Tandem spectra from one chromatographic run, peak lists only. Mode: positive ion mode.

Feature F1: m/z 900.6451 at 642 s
117.0867 | 56
157.1193 | 48
175.1300 | 75
186.1213 | 67
215.1426 | 37
233.1723 | 71
244.1635 | 43
273.1840 | 48
302.2068 | 37
900.6437 | 100

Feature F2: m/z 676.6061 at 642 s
267.1162 | 3
283.2606 | 43
284.2621 | 12
337.1024 | 46
338.1052 | 5
365.1337 | 100
366.1375 | 9

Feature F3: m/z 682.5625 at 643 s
267.1174 | 2
337.1028 | 32
338.1061 | 13
339.1034 | 3
365.1338 | 100
366.1388 | 25
367.1407 | 10
369.2332 | 4
401.2291 | 3
682.5632 | 32

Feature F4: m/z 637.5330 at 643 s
95.0803 | 7
258.0071 | 7
269.3013 | 7
325.1958 | 11
337.1055 | 9
366.1394 | 7
633.9155 | 7
635.4653 | 22
635.5343 | 16
637.5356 | 100

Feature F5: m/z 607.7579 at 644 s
117.0884 | 86
157.1167 | 53
175.1274 | 77
233.1692 | 54
331.2068 | 48
389.2497 | 100
447.2950 | 78
505.3383 | 80
563.3868 | 67
605.4662 | 65

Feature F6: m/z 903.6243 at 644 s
117.0877 | 25
186.1215 | 33
215.1416 | 28
244.1612 | 30
563.3715 | 27
900.1417 | 66
900.6477 | 100
901.1437 | 45
901.6282 | 32
903.6276 | 54

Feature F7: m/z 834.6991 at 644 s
89.0550 | 4
271.2557 | 6
307.2247 | 6
309.2763 | 100
310.2784 | 19
337.1037 | 4
519.4053 | 4
831.6833 | 6
832.6603 | 5
834.6996 | 15

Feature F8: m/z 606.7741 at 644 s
117.0873 | 100
157.1215 | 57
175.1296 | 98
233.1737 | 70
273.1829 | 51
365.1368 | 52
389.2502 | 60
447.2910 | 81
505.3333 | 95
563.3743 | 83

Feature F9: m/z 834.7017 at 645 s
133.0811 | 4
221.1369 | 4
309.2778 | 100
310.2809 | 15
519.3892 | 4
525.3476 | 4
629.4562 | 4
764.5684 | 8
832.6736 | 6
834.7021 | 24

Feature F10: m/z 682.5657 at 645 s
267.1141 | 3
337.1032 | 45
338.1060 | 14
339.1111 | 3
365.1333 | 100
366.1371 | 43
367.1361 | 6
680.5576 | 3
680.5967 | 2
682.5671 | 43

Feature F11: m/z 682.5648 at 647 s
243.0944 | 2
337.1033 | 42
338.1037 | 20
339.1090 | 2
365.1331 | 100
366.1387 | 39
367.1393 | 10
368.1375 | 3
679.5403 | 2
682.5673 | 38

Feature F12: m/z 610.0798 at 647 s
175.1296 | 45
293.1771 | 35
389.2489 | 58
447.2949 | 67
467.3038 | 44
505.3314 | 75
563.3790 | 37
607.4869 | 49
608.4790 | 61
610.0753 | 100

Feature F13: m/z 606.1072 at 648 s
117.0860 | 63
175.1293 | 94
233.1725 | 65
291.2123 | 52
365.1360 | 78
389.2523 | 100
447.2917 | 92
505.3329 | 83
563.3755 | 96
603.4515 | 75

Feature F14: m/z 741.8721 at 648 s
117.0869 | 41
157.1169 | 31
175.1295 | 55
233.1714 | 70
291.2126 | 33
544.5068 | 67
545.5103 | 34
562.5157 | 100
621.4149 | 31
724.5735 | 75

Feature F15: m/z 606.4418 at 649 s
117.0864 | 46
157.1190 | 38
175.1291 | 63
233.1723 | 59
365.1337 | 38
389.2505 | 61
438.2843 | 35
447.2902 | 100
505.3324 | 59
563.3739 | 60

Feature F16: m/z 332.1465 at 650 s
105.0300 | 45
106.0208 | 4
106.0310 | 5
149.0563 | 100
150.0598 | 15
188.0993 | 4
257.0753 | 3

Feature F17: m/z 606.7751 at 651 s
117.0864 | 49
157.1200 | 34
175.1294 | 53
233.1695 | 65
389.2462 | 42
438.2845 | 34
447.2877 | 100
505.3323 | 75
563.3732 | 65
603.4514 | 48

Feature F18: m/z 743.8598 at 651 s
117.0870 | 36
175.1288 | 29
233.1743 | 26
309.2771 | 100
389.2494 | 20
447.2912 | 29
505.3334 | 25
562.5184 | 40
621.4197 | 29
679.4630 | 26

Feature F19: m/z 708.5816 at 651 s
309.2784 | 2
311.2953 | 6
365.1348 | 100
366.1379 | 28
367.1364 | 3
643.4266 | 4
705.5230 | 3
706.4746 | 2
706.5269 | 3
708.5804 | 24

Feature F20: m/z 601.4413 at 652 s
315.1574 | 4
317.1701 | 100
318.1738 | 18
319.1813 | 9
365.1324 | 5
411.3593 | 40
412.3629 | 12
413.3680 | 2
599.4256 | 3
601.4388 | 18

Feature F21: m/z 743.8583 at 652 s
117.0880 | 36
175.1290 | 28
186.1192 | 21
233.1741 | 35
309.2754 | 100
447.2940 | 22
505.3333 | 18
679.4528 | 17
724.5676 | 17
737.5037 | 23

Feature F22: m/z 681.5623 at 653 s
283.2603 | 2
284.2636 | 2
337.1027 | 45
338.1063 | 10
365.1348 | 100
366.1368 | 25
367.1421 | 4
643.4299 | 4
679.5458 | 8
681.5607 | 56

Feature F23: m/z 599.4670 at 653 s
151.1075 | 2
195.0987 | 3
317.1698 | 36
318.1752 | 3
319.1871 | 2
365.1349 | 2
411.3609 | 100
412.3649 | 22
413.3698 | 6

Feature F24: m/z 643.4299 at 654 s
195.0996 | 5
213.1517 | 7
233.0726 | 29
311.2890 | 6
333.1657 | 9
333.2058 | 6
387.2483 | 6
411.3599 | 8
641.4712 | 14
643.4336 | 100

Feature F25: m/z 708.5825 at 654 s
90.0580 | 3
311.2921 | 5
312.2924 | 4
365.1345 | 100
366.1384 | 33
367.1393 | 12
368.6739 | 3
643.4343 | 14
644.4294 | 5
708.5800 | 56

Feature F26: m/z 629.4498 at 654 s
233.0737 | 52
234.0727 | 12
283.2594 | 100
293.1713 | 11
317.1718 | 22
325.1887 | 7
343.2205 | 7
345.2044 | 17
346.2044 | 8
627.4955 | 12

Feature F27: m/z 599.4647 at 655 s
183.0989 | 5
195.0996 | 4
213.1095 | 5
277.1757 | 5
315.1522 | 5
317.1709 | 70
318.1759 | 8
319.1824 | 8
411.3586 | 100
412.3637 | 41

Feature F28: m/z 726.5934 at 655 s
151.1124 | 6
203.0548 | 5
262.2498 | 10
283.2597 | 13
284.2646 | 13
285.2638 | 7
643.4207 | 5
723.5701 | 34
724.5783 | 21
726.5936 | 100

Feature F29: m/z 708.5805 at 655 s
311.2898 | 3
312.2904 | 3
365.1353 | 100
366.1369 | 18
367.1434 | 5
643.4360 | 8
705.5337 | 4
705.6171 | 3
706.5954 | 3
708.5794 | 49

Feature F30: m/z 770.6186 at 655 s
117.0874 | 11
283.2592 | 10
284.2647 | 9
309.2127 | 8
337.1030 | 23
744.8363 | 8
766.5525 | 18
767.5863 | 39
768.6179 | 32
770.6199 | 100

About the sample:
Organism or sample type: Homo sapiens
Mass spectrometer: maXis
Study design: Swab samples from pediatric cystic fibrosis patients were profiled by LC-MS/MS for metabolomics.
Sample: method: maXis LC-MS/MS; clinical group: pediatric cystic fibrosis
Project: Pediatric CF samples
